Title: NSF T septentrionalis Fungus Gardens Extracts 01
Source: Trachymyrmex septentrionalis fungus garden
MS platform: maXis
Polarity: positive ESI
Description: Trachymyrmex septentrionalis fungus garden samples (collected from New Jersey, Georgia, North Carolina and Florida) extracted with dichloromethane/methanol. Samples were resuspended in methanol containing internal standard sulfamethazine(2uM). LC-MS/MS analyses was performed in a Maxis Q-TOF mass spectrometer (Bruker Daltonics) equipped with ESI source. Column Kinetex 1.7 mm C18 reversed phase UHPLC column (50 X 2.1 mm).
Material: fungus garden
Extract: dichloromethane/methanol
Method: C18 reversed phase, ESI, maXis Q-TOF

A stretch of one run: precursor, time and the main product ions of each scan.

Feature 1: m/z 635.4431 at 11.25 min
#mass, relative abundance
635.439, 1000
632.472, 55
621.447, 46
620.439, 172
620.401, 49
579.377, 78
551.934, 49
551.343, 46
509.283, 75
489.944, 64
381.366, 57
369.347, 73
360.377, 80
336.327, 50
308.310, 66
301.296, 66
245.141, 47
243.132, 44
237.112, 60
225.133, 49
188.144, 84
179.144, 53

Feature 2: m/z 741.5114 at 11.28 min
#mass, relative abundance
741.503, 891
739.537, 105
739.467, 113
695.461, 94
617.511, 96
604.545, 111
603.534, 205
600.514, 292
599.503, 1000
578.527, 116
577.515, 164
541.457, 84
433.233, 133
352.253, 114
329.264, 110
276.263, 96
259.240, 126
251.120, 86
243.211, 124
239.231, 102
184.072, 116
181.101, 92

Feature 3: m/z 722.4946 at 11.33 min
#mass, relative abundance
706.497, 28
705.499, 63
686.425, 33
685.435, 514
665.462, 35
664.457, 122
663.456, 185
609.398, 70
608.395, 279
607.391, 717
579.357, 34
553.337, 89
552.331, 327
551.327, 1000
497.278, 26
496.271, 188
495.265, 552
439.204, 71

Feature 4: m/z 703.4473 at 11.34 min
#mass, relative abundance
701.419, 30
689.403, 23
687.460, 79
686.440, 572
685.698, 23
685.440, 1000
679.555, 33
607.407, 70
580.365, 116
579.354, 102
551.327, 27
495.265, 42
454.222, 90
453.218, 39
391.297, 29
389.249, 28
381.315, 30
357.068, 31
327.087, 36
251.041, 27
245.236, 46
223.077, 36

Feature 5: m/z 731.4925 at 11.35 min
#mass, relative abundance
729.526, 159
728.563, 79
728.494, 303
727.489, 372
723.392, 79
722.368, 203
720.384, 369
719.851, 75
692.419, 156
691.908, 205
691.404, 166
688.459, 290
688.444, 210
687.447, 1000
686.439, 697
662.441, 96
648.423, 170
647.422, 505
607.383, 124
552.332, 151
551.336, 384
495.267, 86

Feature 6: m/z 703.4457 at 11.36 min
#mass, relative abundance
701.396, 78
688.443, 41
687.440, 103
686.618, 30
686.443, 278
685.435, 1000
682.914, 33
682.425, 33
607.391, 29
580.362, 20
579.359, 96
551.366, 30
551.321, 22
495.249, 26
455.225, 22
454.215, 26
453.216, 135
378.189, 27
377.198, 31
327.073, 24
305.154, 22
301.061, 23

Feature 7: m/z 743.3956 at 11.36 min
#mass, relative abundance
741.585, 28
741.517, 40
704.343, 28
699.972, 24
687.435, 141
686.435, 513
685.578, 31
685.434, 1000
663.447, 41
631.474, 30
608.271, 23
607.391, 74
603.533, 87
600.515, 47
599.497, 32
563.372, 23
552.331, 41
551.332, 120
500.314, 27
496.273, 33
495.263, 61
217.197, 30

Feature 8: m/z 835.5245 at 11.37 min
#mass, relative abundance
832.582, 207
832.487, 209
721.481, 173
686.459, 210
685.438, 333
663.456, 161
607.382, 154
504.126, 183
490.064, 131
358.073, 200
356.068, 302
355.067, 474
342.020, 149
301.061, 204
300.063, 147
299.060, 300
281.048, 401
236.037, 219
226.033, 141
174.100, 154
173.078, 1000
172.088, 143

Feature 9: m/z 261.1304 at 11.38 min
#mass, relative abundance
261.130, 1000
242.134, 103
219.098, 39
217.147, 107

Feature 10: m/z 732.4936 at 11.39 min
#mass, relative abundance
730.492, 388
729.598, 61
729.550, 135
729.490, 1000
728.486, 777
723.370, 61
714.980, 64
704.335, 119
688.438, 283
687.434, 141
672.578, 70
619.392, 62
608.394, 147
607.372, 112
590.581, 76
551.324, 190
495.260, 228
465.222, 64
384.225, 75
291.001, 85
277.257, 101
184.067, 75

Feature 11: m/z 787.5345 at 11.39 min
#mass, relative abundance
787.539, 27
785.584, 84
785.512, 35
784.479, 25
729.487, 62
728.485, 66
727.475, 207
664.463, 81
663.443, 48
608.392, 64
607.471, 45
607.387, 103
577.530, 37
576.508, 121
575.504, 293
552.330, 65
551.333, 115
496.266, 26
495.256, 61
451.329, 27
185.075, 76
184.072, 1000

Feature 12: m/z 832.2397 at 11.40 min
#mass, relative abundance
830.607, 95
829.612, 92
705.495, 127
430.090, 168
419.989, 119
415.033, 249
400.985, 136
373.080, 95
360.030, 149
359.031, 422
357.068, 210
356.073, 316
355.071, 1000
341.031, 126
300.063, 112
299.061, 893
281.051, 207
240.099, 105
239.096, 343
225.043, 117
223.066, 89
221.086, 123

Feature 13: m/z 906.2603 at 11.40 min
#mass, relative abundance
904.621, 293
903.631, 298
431.087, 147
430.088, 231
429.087, 898
416.038, 110
415.038, 140
395.165, 110
359.026, 526
357.071, 167
356.070, 300
355.072, 1000
341.011, 201
305.975, 108
299.061, 403
281.051, 108
245.100, 136
241.096, 140
240.097, 220
239.092, 506
225.042, 285
221.083, 263

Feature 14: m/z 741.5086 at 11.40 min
#mass, relative abundance
741.505, 1000
739.681, 37
739.488, 81
701.964, 39
687.442, 41
686.434, 85
685.442, 370
673.527, 37
626.911, 35
604.541, 56
603.530, 105
601.532, 41
601.480, 35
600.516, 67
599.515, 197
577.504, 62
434.297, 37
411.245, 48
384.130, 37
353.200, 37
263.239, 66
247.240, 53

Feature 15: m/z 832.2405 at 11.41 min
#mass, relative abundance
429.092, 119
418.994, 84
416.037, 73
415.039, 264
400.983, 85
373.078, 92
361.028, 64
360.030, 80
359.028, 324
357.072, 122
356.069, 320
355.071, 1000
341.014, 68
301.054, 79
300.060, 84
299.060, 702
295.106, 65
285.008, 206
281.051, 169
239.093, 255
222.085, 74
221.086, 195

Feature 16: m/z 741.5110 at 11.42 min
#mass, relative abundance
741.505, 1000
739.466, 65
695.456, 24
686.471, 54
685.629, 29
685.442, 90
673.455, 32
603.523, 38
601.498, 50
600.502, 33
599.501, 179
547.518, 29
506.333, 26
500.324, 29
489.348, 55
456.385, 27
435.289, 23
368.350, 33
321.269, 24
315.143, 49
266.246, 35
191.140, 36

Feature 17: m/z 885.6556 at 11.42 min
#mass, relative abundance
885.654, 1000
883.721, 48
883.610, 59
882.610, 38
775.535, 40
763.517, 44
717.606, 39
715.562, 41
645.578, 47
643.470, 38
605.542, 54
597.479, 63
575.506, 42
546.145, 45
538.322, 54
520.412, 50
520.351, 48
517.413, 46
501.346, 39
394.225, 55
217.101, 38
182.191, 114

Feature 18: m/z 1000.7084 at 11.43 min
#mass, relative abundance
1000.707, 1000
998.710, 129
998.669, 155
996.987, 68
845.111, 82
685.459, 94
685.010, 122
619.495, 63
596.381, 69
595.930, 71
433.177, 62
430.086, 99
423.025, 70
403.244, 57
371.095, 74
367.097, 84
365.133, 58
355.077, 85
337.124, 150
286.009, 58
254.290, 63
236.161, 58

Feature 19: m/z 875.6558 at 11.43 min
#mass, relative abundance
875.653, 1000
873.633, 356
873.062, 64
816.481, 81
807.557, 77
804.469, 68
750.503, 59
747.880, 82
747.520, 63
663.466, 62
473.174, 65
285.006, 65
267.078, 82
261.227, 80
255.055, 96
250.085, 68
242.062, 92
233.161, 95
231.113, 88
219.211, 71
217.102, 253
216.159, 81

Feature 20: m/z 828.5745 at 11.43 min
#mass, relative abundance
706.497, 109
705.498, 308
658.504, 115
489.056, 148
429.085, 174
415.039, 473
378.201, 159
373.082, 164
359.026, 324
356.069, 381
355.069, 1000
344.977, 124
341.024, 107
326.962, 138
299.062, 826
285.008, 205
281.048, 244
267.009, 116
239.094, 155
236.028, 121
225.046, 376
221.083, 250

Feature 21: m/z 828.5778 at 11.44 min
#mass, relative abundance
579.355, 111
489.066, 106
477.325, 103
430.090, 100
429.102, 135
418.997, 205
416.044, 102
415.036, 495
373.096, 155
360.030, 104
359.028, 587
356.070, 258
355.068, 1000
344.975, 140
341.019, 164
299.062, 824
285.011, 169
281.051, 218
267.005, 144
239.096, 554
236.026, 248
221.083, 368

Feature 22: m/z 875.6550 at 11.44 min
#mass, relative abundance
875.659, 1000
873.646, 302
873.600, 196
872.181, 77
808.578, 68
806.566, 63
762.549, 70
747.616, 75
727.483, 79
624.503, 81
604.533, 73
603.410, 65
519.346, 69
502.324, 65
443.213, 59
357.202, 85
303.231, 73
224.101, 57
218.168, 63
217.103, 180
215.131, 82
209.193, 74

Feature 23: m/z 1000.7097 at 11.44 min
#mass, relative abundance
1000.706, 1000
998.696, 328
965.087, 107
941.690, 130
867.700, 104
746.007, 163
727.536, 150
659.061, 103
628.524, 111
555.969, 116
551.324, 99
445.124, 109
434.187, 113
385.105, 124
381.230, 117
356.069, 186
355.059, 165
342.166, 143
337.109, 159
335.147, 129
259.209, 108
225.049, 102

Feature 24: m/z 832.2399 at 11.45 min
#mass, relative abundance
489.050, 82
431.081, 70
429.089, 164
418.991, 83
416.038, 73
415.036, 321
400.988, 69
360.026, 124
359.031, 333
357.066, 342
356.068, 234
355.070, 1000
341.014, 102
301.061, 73
300.064, 183
299.060, 561
285.008, 154
281.051, 132
240.095, 88
239.096, 295
225.044, 115
221.084, 201

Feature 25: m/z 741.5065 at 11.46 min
#mass, relative abundance
741.504, 1000
738.542, 28
686.443, 36
633.458, 22
615.390, 55
606.529, 22
603.542, 40
601.503, 32
600.514, 33
599.500, 83
584.441, 22
575.526, 31
505.326, 22
441.235, 30
399.236, 29
367.323, 36
308.288, 22
281.142, 22
263.229, 26
260.239, 24
225.161, 21
184.073, 31

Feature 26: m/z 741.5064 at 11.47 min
#mass, relative abundance
741.506, 1000
739.758, 36
739.571, 17
739.060, 21
685.431, 29
603.532, 21
600.501, 40
599.554, 22
598.498, 19
596.387, 14
564.378, 15
561.358, 15
557.362, 15
464.274, 18
439.224, 19
332.263, 14
315.238, 19
277.216, 14
271.250, 17
263.243, 34
260.240, 17
205.190, 16

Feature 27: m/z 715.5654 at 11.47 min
#mass, relative abundance
715.564, 336
713.776, 136
698.550, 126
670.431, 99
600.488, 103
575.508, 106
561.439, 122
511.343, 99
462.207, 114
438.215, 139
437.203, 245
436.318, 215
435.320, 280
434.319, 171
433.310, 1000
382.380, 98
381.341, 96
344.105, 124
317.207, 396
306.274, 126
269.103, 204
174.140, 136

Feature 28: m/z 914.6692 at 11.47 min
#mass, relative abundance
914.666, 1000
912.646, 295
912.254, 89
859.617, 88
747.470, 86
685.453, 82
611.548, 90
499.276, 75
485.308, 101
441.255, 93
429.274, 93
425.176, 78
409.161, 78
391.154, 87
356.062, 104
311.107, 208
285.041, 74
282.045, 96
270.973, 88
239.090, 91
213.118, 75
197.077, 82

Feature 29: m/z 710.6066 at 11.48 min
#mass, relative abundance
708.728, 110
708.457, 100
618.973, 99
612.505, 110
607.388, 114
580.367, 102
551.323, 292
433.308, 103
408.337, 99
380.358, 173
379.334, 199
378.323, 619
377.319, 1000
328.311, 103
328.079, 276
303.252, 106
299.272, 129
280.221, 163
277.214, 108
203.156, 108
183.112, 104
175.115, 126

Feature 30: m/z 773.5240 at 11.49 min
#mass, relative abundance
771.570, 194
717.568, 302
717.532, 252
716.571, 302
715.562, 1000
713.556, 399
676.510, 202
651.240, 205
646.518, 186
630.564, 273
600.435, 186
564.377, 265
543.564, 231
526.375, 223
505.139, 197
483.355, 289
435.321, 339
433.317, 370
323.295, 349
286.993, 223
220.184, 239
184.072, 344
